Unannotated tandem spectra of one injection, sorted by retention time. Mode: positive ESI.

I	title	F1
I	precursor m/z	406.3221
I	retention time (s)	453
peak_mz;Relative intensity
406.3185;1.00
361.3180;0.22
360.3141;0.22
202.9583;0.18
295.1804;0.15
308.7622;0.13
311.1240;0.13
93.0378;0.12
193.0686;0.12
269.1210;0.09
237.0944;0.08
140.8833;0.07
347.8047;0.07
306.7515;0.06
272.2172;0.06
213.1306;0.05
$$$$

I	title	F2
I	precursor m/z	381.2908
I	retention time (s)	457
peak_mz;Relative intensity
381.2891;1.00
338.3405;0.22
95.0598;0.13
192.9931;0.08
80.9172;0.07
240.8949;0.07
379.1583;0.07
99.0335;0.07
121.0342;0.07
163.0303;0.07
137.0330;0.06
158.0844;0.06
364.8940;0.06
308.3075;0.06
182.9691;0.06
219.9636;0.06
147.9794;0.06
239.0754;0.06
361.1565;0.06
97.0354;0.05
171.9576;0.05
233.0936;0.05
256.8017;0.05
361.7888;0.05
379.1970;0.05
181.0607;0.05
229.9066;0.05
213.0956;0.05
243.8720;0.05
313.1843;0.05
124.0160;0.05
156.0724;0.05
279.1137;0.05
366.2962;0.05
171.0773;0.04
379.2416;0.04
$$$$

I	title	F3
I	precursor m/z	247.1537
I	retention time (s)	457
peak_mz;Relative intensity
124.0614;1.00
247.1525;0.13
206.1199;0.10
148.0641;0.07
125.0661;0.06
83.0299;0.04
165.0920;0.04
221.1312;0.03
187.0329;0.03
184.8708;0.03
149.0648;0.02
124.9657;0.02
190.0951;0.02
212.1382;0.02
239.1027;0.02
$$$$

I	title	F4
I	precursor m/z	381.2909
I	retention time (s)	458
peak_mz;Relative intensity
381.2878;1.00
209.0607;0.17
90.9501;0.16
364.2852;0.13
378.8974;0.11
179.0851;0.10
241.2073;0.10
139.0136;0.09
267.0139;0.09
365.2079;0.09
345.3019;0.09
127.9383;0.08
362.1842;0.08
242.8253;0.08
291.2623;0.08
379.2213;0.08
357.0406;0.08
379.2672;0.08
157.1000;0.08
309.1591;0.07
379.1601;0.07
125.1127;0.07
318.7815;0.07
338.3387;0.07
80.9193;0.07
123.0158;0.07
361.1481;0.07
148.9653;0.06
215.0812;0.06
254.1604;0.06
280.2132;0.06
365.3365;0.06
264.9698;0.06
304.2303;0.06
333.9332;0.06
211.0411;0.06
$$$$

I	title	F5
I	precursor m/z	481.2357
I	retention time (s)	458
peak_mz;Relative intensity
481.2412;1.00
409.8957;0.17
184.8702;0.17
305.1637;0.17
365.1855;0.17
266.8398;0.14
367.1646;0.14
178.0777;0.13
240.2036;0.13
141.1040;0.13
249.9951;0.13
295.1481;0.13
438.3561;0.13
424.2241;0.13
463.3364;0.13
454.9551;0.12
203.0157;0.12
229.9939;0.12
295.1751;0.12
208.8717;0.12
313.0938;0.12
115.0938;0.11
190.9780;0.11
251.1184;0.11
140.0066;0.10
224.0861;0.10
420.2658;0.10
425.1672;0.10
189.0686;0.09
200.8371;0.09
265.1298;0.09
310.8240;0.09
211.0937;0.08
404.2923;0.08
182.8745;0.08
432.3781;0.08
$$$$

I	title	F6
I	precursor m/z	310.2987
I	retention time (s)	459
peak_mz;Relative intensity
310.2989;1.00
275.2631;0.23
142.1004;0.18
294.2787;0.12
293.2731;0.11
125.0716;0.11
139.0517;0.10
113.1102;0.10
76.9732;0.10
237.0997;0.10
85.0732;0.09
144.1087;0.09
204.8121;0.08
100.0921;0.08
113.0321;0.08
229.1034;0.08
97.0708;0.08
112.0515;0.07
233.0927;0.07
200.8419;0.07
253.0393;0.07
202.1143;0.06
212.8503;0.06
140.9359;0.06
199.1703;0.06
245.0568;0.06
290.8803;0.05
215.8594;0.05
81.0372;0.05
$$$$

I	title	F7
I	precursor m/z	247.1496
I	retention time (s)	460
peak_mz;Relative intensity
124.0618;1.00
125.0627;0.14
165.0927;0.08
148.0645;0.08
207.1247;0.05
158.0737;0.03
203.1158;0.03
127.0864;0.03
212.1244;0.03
166.0971;0.03
189.1006;0.03
107.0331;0.03
221.2032;0.03
80.9127;0.02
$$$$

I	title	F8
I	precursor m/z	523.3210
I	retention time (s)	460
peak_mz;Relative intensity
523.3158;1.00
464.3208;0.17
281.0457;0.14
200.9309;0.13
235.1149;0.13
209.0666;0.13
142.9692;0.12
278.1448;0.12
481.2497;0.12
307.1637;0.12
121.0743;0.11
168.9425;0.11
99.0161;0.11
222.7882;0.11
300.8822;0.11
162.0178;0.10
334.1145;0.10
521.1432;0.10
365.2408;0.10
421.9582;0.10
463.2467;0.10
463.3092;0.10
169.0480;0.10
207.0762;0.10
388.7470;0.10
481.2090;0.10
244.9647;0.10
323.1401;0.10
484.1262;0.10
292.8665;0.09
134.0801;0.09
335.1523;0.09
382.1670;0.09
364.3203;0.09
497.7324;0.09
503.4195;0.09
$$$$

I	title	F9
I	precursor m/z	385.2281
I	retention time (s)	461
peak_mz;Relative intensity
385.2313;1.00
338.3351;0.38
383.1661;0.29
383.2628;0.27
339.3373;0.24
137.0350;0.20
267.1133;0.15
193.0807;0.14
283.2440;0.13
179.0403;0.12
255.0981;0.12
241.2118;0.11
237.0985;0.11
118.9488;0.11
123.0154;0.10
197.0838;0.10
255.1654;0.10
355.1692;0.10
124.0652;0.10
237.1279;0.10
80.9186;0.09
247.0624;0.09
311.1464;0.09
116.0547;0.09
137.0723;0.09
146.0846;0.09
325.1477;0.09
339.1660;0.09
171.9711;0.09
131.0079;0.08
321.3141;0.08
303.2966;0.07
209.0619;0.07
307.2202;0.07
346.1901;0.05
$$$$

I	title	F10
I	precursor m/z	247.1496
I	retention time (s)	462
peak_mz;Relative intensity
124.0614;1.00
247.1534;0.16
125.0646;0.12
165.0958;0.04
213.1280;0.04
212.1264;0.03
107.0336;0.03
189.1044;0.02
206.1226;0.02
$$$$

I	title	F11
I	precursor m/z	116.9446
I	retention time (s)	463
peak_mz;Relative intensity
76.0070;1.00
76.9015;0.36
$$$$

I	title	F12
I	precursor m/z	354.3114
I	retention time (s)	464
peak_mz;Relative intensity
331.2949;1.00
354.3079;0.54
332.2965;0.40
313.2794;0.28
129.0491;0.19
349.3079;0.16
135.0556;0.14
76.9718;0.12
127.0708;0.11
99.0333;0.11
121.0430;0.10
113.1058;0.09
85.0706;0.08
165.9031;0.08
124.0219;0.08
249.1796;0.08
295.2762;0.07
74.9958;0.07
182.9477;0.07
101.0332;0.07
259.7909;0.07
299.8328;0.07
87.0366;0.07
352.3682;0.07
117.0469;0.07
205.1387;0.07
229.1372;0.07
210.8927;0.06
333.2906;0.06
141.0844;0.06
80.9178;0.06
111.0869;0.06
131.0634;0.06
183.0674;0.06
272.0037;0.06
236.1198;0.06
$$$$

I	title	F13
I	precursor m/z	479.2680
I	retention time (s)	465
peak_mz;Relative intensity
479.2679;1.00
165.0378;0.17
477.3787;0.16
430.9290;0.15
179.0835;0.14
275.8878;0.14
138.8817;0.13
97.0357;0.13
182.9857;0.12
406.9774;0.12
139.0568;0.12
251.1111;0.12
256.2148;0.12
123.0123;0.11
80.9178;0.11
394.2274;0.11
419.2070;0.11
207.1913;0.11
336.1168;0.11
279.2251;0.11
191.0495;0.10
216.9039;0.10
257.0912;0.10
350.8203;0.10
185.1145;0.10
320.9543;0.10
319.1302;0.09
434.0585;0.09
477.2495;0.09
181.0965;0.09
184.8708;0.09
417.3594;0.08
194.9088;0.08
323.9493;0.08
274.0391;0.07
401.8566;0.07
$$$$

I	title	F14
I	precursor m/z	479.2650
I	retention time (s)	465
peak_mz;Relative intensity
479.2642;1.00
123.0561;0.20
138.8841;0.16
283.1089;0.13
234.0267;0.12
378.3123;0.12
477.2383;0.12
324.1349;0.12
399.7991;0.12
455.1842;0.11
315.1744;0.10
149.1044;0.10
319.9498;0.10
349.7982;0.10
277.1272;0.09
173.0189;0.09
176.9594;0.09
272.1065;0.09
353.1844;0.09
107.9379;0.09
194.0705;0.09
237.1244;0.09
422.1870;0.09
173.1063;0.08
182.0659;0.08
233.0615;0.08
436.8007;0.08
324.8914;0.08
423.2726;0.08
477.3616;0.08
82.9166;0.08
477.3037;0.08
459.3174;0.07
427.2648;0.07
290.0463;0.07
477.2079;0.07
$$$$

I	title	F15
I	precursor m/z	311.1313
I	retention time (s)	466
peak_mz;Relative intensity
237.0954;1.00
311.1329;0.97
294.2708;0.78
181.0597;0.68
125.1052;0.66
275.2659;0.62
111.0520;0.57
137.1003;0.57
286.1953;0.57
270.3013;0.52
81.0389;0.48
97.0713;0.46
129.0936;0.44
112.0917;0.43
293.2721;0.43
83.0170;0.41
107.9379;0.41
114.0683;0.41
193.0341;0.41
240.2181;0.41
113.0497;0.39
284.9644;0.38
293.2524;0.38
181.1364;0.35
95.0552;0.34
121.0754;0.34
128.0829;0.33
250.0982;0.32
237.1987;0.30
85.0704;0.28
309.2321;0.24
$$$$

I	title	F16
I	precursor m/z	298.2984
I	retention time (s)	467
peak_mz;Relative intensity
298.2999;1.00
184.8697;0.09
190.0074;0.09
90.9464;0.09
179.0439;0.09
281.2254;0.08
282.2153;0.08
158.1617;0.08
279.1096;0.08
80.9185;0.07
95.0547;0.07
103.0072;0.07
296.2461;0.07
257.2355;0.07
114.0348;0.06
138.0747;0.06
238.8943;0.06
240.8492;0.06
295.9105;0.06
282.2650;0.06
260.8026;0.06
97.0307;0.05
$$$$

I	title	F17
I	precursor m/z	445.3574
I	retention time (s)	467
peak_mz;Relative intensity
445.3627;1.00
443.2162;0.27
443.2579;0.17
185.0804;0.14
122.0881;0.13
365.8155;0.13
183.0462;0.12
329.2317;0.11
254.0526;0.11
277.0592;0.10
107.9350;0.10
401.1754;0.10
85.0334;0.10
115.0477;0.10
177.0651;0.10
311.1302;0.10
338.7950;0.10
276.8613;0.09
316.0695;0.09
179.0509;0.09
185.0647;0.09
176.9572;0.08
286.1645;0.08
443.1636;0.08
109.0737;0.08
254.8038;0.08
324.0927;0.08
366.2404;0.08
443.2959;0.08
363.3092;0.08
375.1252;0.08
238.8851;0.07
269.1190;0.07
191.0565;0.07
329.1394;0.07
399.7034;0.07
$$$$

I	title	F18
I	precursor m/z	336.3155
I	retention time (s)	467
peak_mz;Relative intensity
321.3071;1.00
319.2917;0.87
121.0747;0.79
83.0543;0.78
170.1292;0.78
303.2910;0.76
184.8683;0.72
212.1850;0.63
95.0561;0.62
277.1319;0.62
114.0623;0.61
209.0639;0.59
151.0163;0.55
85.0704;0.54
153.1085;0.51
251.1079;0.49
85.0324;0.47
179.1623;0.43
191.1569;0.43
221.1770;0.43
125.0727;0.41
128.0848;0.39
193.1314;0.38
123.0662;0.36
161.1068;0.36
243.8366;0.36
100.8873;0.35
330.9803;0.35
86.0291;0.34
138.9810;0.34
133.9031;0.33
254.2357;0.33
217.1748;0.32
308.8918;0.32
145.0546;0.31
266.1992;0.31
$$$$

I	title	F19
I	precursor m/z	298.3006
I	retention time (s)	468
peak_mz;Relative intensity
298.2989;1.00
257.2339;0.21
80.9169;0.12
189.1512;0.12
151.1241;0.11
114.8988;0.10
128.0832;0.09
222.2111;0.09
261.2483;0.09
263.1097;0.09
271.0270;0.09
205.0338;0.08
138.9807;0.07
207.1564;0.07
223.1544;0.07
196.1571;0.07
224.9052;0.07
282.2620;0.06
177.1048;0.06
181.0289;0.06
240.2207;0.05
$$$$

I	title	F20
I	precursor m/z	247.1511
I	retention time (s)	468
peak_mz;Relative intensity
124.0605;1.00
247.1532;0.11
125.0626;0.11
165.0937;0.11
185.1002;0.04
233.1394;0.03
203.1199;0.03
83.0318;0.03
189.0940;0.02
$$$$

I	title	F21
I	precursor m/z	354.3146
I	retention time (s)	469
peak_mz;Relative intensity
331.2953;1.00
354.3097;0.67
313.2774;0.57
332.2921;0.33
113.0538;0.19
314.2789;0.14
76.9707;0.11
167.1619;0.11
94.9876;0.10
352.3375;0.10
147.0655;0.10
82.9129;0.09
117.0484;0.09
145.0811;0.09
85.0689;0.09
314.9548;0.09
336.1761;0.09
338.1578;0.09
81.0446;0.09
99.0347;0.09
123.0104;0.09
157.0100;0.09
283.2354;0.09
297.1262;0.09
283.1006;0.09
118.0484;0.08
219.0820;0.08
251.0071;0.08
331.3775;0.08
129.0524;0.08
221.1336;0.08
237.0944;0.08
293.1366;0.08
289.2407;0.08
312.0610;0.08
286.1098;0.07
$$$$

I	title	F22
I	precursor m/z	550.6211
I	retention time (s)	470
peak_mz;Relative intensity
550.6262;1.00
298.3388;0.15
268.7619;0.10
356.0983;0.10
123.0508;0.09
166.0659;0.09
177.0680;0.09
307.1210;0.09
212.9847;0.08
140.0443;0.08
145.0435;0.08
213.1688;0.08
221.0830;0.08
223.0817;0.08
300.8015;0.08
403.1707;0.08
505.2167;0.08
516.2828;0.08
547.2745;0.08
393.2599;0.07
250.1001;0.07
323.1328;0.07
419.1892;0.07
156.0505;0.07
161.0526;0.07
213.0264;0.07
291.0685;0.07
515.1851;0.07
80.9167;0.07
160.9948;0.06
244.8323;0.06
97.0364;0.06
277.1753;0.06
299.3419;0.06
515.6786;0.06
240.2143;0.06
$$$$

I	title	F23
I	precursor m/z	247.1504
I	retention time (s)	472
peak_mz;Relative intensity
124.0609;1.00
247.1533;0.18
125.0612;0.10
206.1221;0.07
212.1334;0.05
83.0264;0.04
148.0612;0.03
230.1246;0.02
$$$$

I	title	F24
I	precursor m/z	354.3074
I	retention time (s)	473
peak_mz;Relative intensity
331.2946;1.00
99.0329;0.58
313.2833;0.46
354.3075;0.39
332.2903;0.39
74.9927;0.27
145.0848;0.22
117.0457;0.18
219.0797;0.14
75.9972;0.13
253.1630;0.13
99.0922;0.12
129.0643;0.12
82.9155;0.11
121.0729;0.11
272.1664;0.11
115.0307;0.10
154.9461;0.10
327.8498;0.10
196.0513;0.09
235.9950;0.09
237.0969;0.09
76.9722;0.09
310.8201;0.09
85.0691;0.09
100.0180;0.09
245.2169;0.09
262.9082;0.09
272.8648;0.09
314.2865;0.09
85.0153;0.08
94.9853;0.08
263.0985;0.08
309.0318;0.08
182.0547;0.08
239.0212;0.08
$$$$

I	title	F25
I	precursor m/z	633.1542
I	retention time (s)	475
peak_mz;Relative intensity
633.1578;1.00
631.2921;0.16
631.4293;0.14
329.1489;0.11
631.3367;0.11
316.7739;0.10
616.8748;0.08
302.7812;0.08
342.7602;0.08
567.0624;0.07
128.9305;0.07
373.0903;0.07
550.8981;0.07
364.8524;0.07
448.9147;0.07
589.6456;0.07
343.7523;0.06
406.1711;0.06
515.0756;0.06
166.0485;0.06
594.8829;0.06
578.3911;0.06
165.0365;0.06
244.0902;0.06
347.1171;0.06
237.0863;0.05
301.2055;0.05
359.1149;0.05
362.7513;0.05
601.3878;0.05
630.1382;0.05
350.9975;0.05
374.0887;0.05
465.1203;0.05
545.1498;0.05
629.4261;0.05
$$$$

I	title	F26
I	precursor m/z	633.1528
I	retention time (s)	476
peak_mz;Relative intensity
633.1516;1.00
354.9501;0.07
631.4833;0.07
289.0446;0.05
373.0879;0.05
184.8713;0.05
311.2980;0.05
409.0954;0.05
224.0159;0.05
224.0520;0.05
245.1680;0.05
372.1030;0.04
294.8251;0.04
235.1114;0.04
356.0632;0.04
447.1124;0.04
385.8262;0.04
80.9164;0.04
613.3059;0.04
513.3338;0.04
619.3528;0.04
284.0355;0.04
347.1425;0.04
489.1843;0.03
511.4821;0.03
578.6821;0.03
595.1907;0.03
625.5829;0.03
476.2040;0.03
503.3640;0.03
577.4497;0.03
591.0132;0.03
208.9655;0.03
283.1014;0.03
496.9055;0.03
478.8999;0.03
$$$$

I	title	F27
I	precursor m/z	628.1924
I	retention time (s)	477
peak_mz;Relative intensity
371.0946;1.00
355.0611;0.55
223.0443;0.37
372.0924;0.34
207.0127;0.30
281.0365;0.28
356.0636;0.26
149.0234;0.23
285.9978;0.21
374.1011;0.21
284.9911;0.18
299.0552;0.17
357.0648;0.16
286.9908;0.14
445.1164;0.14
266.9918;0.14
446.1167;0.13
225.0281;0.12
283.1293;0.12
625.2635;0.12
150.0229;0.12
283.0362;0.11
326.9853;0.11
268.9846;0.11
139.0948;0.10
432.0849;0.10
137.0697;0.10
79.0219;0.10
359.0273;0.09
423.3131;0.09
328.2083;0.09
426.2046;0.09
137.9814;0.08
358.0375;0.08
91.0286;0.08
429.0849;0.08
$$$$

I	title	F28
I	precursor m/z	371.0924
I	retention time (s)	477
peak_mz;Relative intensity
355.0625;1.00
369.1863;0.30
356.0616;0.24
284.9964;0.23
357.0568;0.19
266.9855;0.15
369.1364;0.12
371.0895;0.12
183.0398;0.12
357.0851;0.11
237.0909;0.11
286.9927;0.09
369.2789;0.08
324.7839;0.07
313.1537;0.06
116.0447;0.06
177.0685;0.06
179.0893;0.06
126.0031;0.06
368.9689;0.06
91.0263;0.05
151.0936;0.05
107.9377;0.05
211.0429;0.05
123.0543;0.05
259.1915;0.05
323.1291;0.05
311.0605;0.05
266.9561;0.04
149.0206;0.04
182.0661;0.04
267.9864;0.04
250.9473;0.04
82.9134;0.03
123.0154;0.03
254.2385;0.03
$$$$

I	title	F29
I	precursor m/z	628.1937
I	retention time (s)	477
peak_mz;Relative intensity
371.0909;1.00
223.0446;0.77
355.0595;0.76
372.0940;0.53
281.0395;0.47
225.0283;0.39
297.0673;0.37
373.0883;0.37
299.0518;0.34
356.0659;0.34
207.0143;0.27
359.0202;0.27
284.9987;0.25
224.0517;0.24
267.9872;0.21
226.0283;0.20
300.0535;0.20
283.0422;0.19
357.0592;0.19
578.1180;0.18
341.0045;0.18
190.9811;0.17
445.1131;0.17
429.0858;0.15
265.0120;0.14
266.9816;0.14
209.0141;0.13
208.0173;0.13
287.0036;0.13
250.9491;0.13
204.9557;0.12
339.0117;0.12
181.0650;0.12
167.0422;0.11
389.1021;0.11
446.1017;0.10
$$$$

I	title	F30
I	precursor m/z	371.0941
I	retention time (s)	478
peak_mz;Relative intensity
355.0616;1.00
266.9856;0.51
285.0005;0.46
356.0566;0.36
285.9953;0.26
250.9528;0.19
80.9159;0.18
371.0912;0.15
123.0191;0.13
127.1157;0.11
265.0253;0.11
281.0355;0.10
181.0644;0.10
312.7888;0.09
369.0809;0.09
97.0348;0.09
223.0785;0.09
248.0957;0.09
256.7983;0.09
251.0722;0.08
357.0653;0.08
123.0592;0.08
129.0260;0.08
177.0639;0.08
233.9393;0.08
286.9789;0.08
295.0960;0.08
369.1109;0.08
98.8923;0.08
236.9294;0.08
107.0577;0.08
295.1417;0.08
358.0760;0.08
369.2764;0.08
151.0454;0.07
231.0507;0.07
$$$$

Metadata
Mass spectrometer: maXis
Run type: blank
Dataset: 20200205 FecalKit LCMS Evaluation
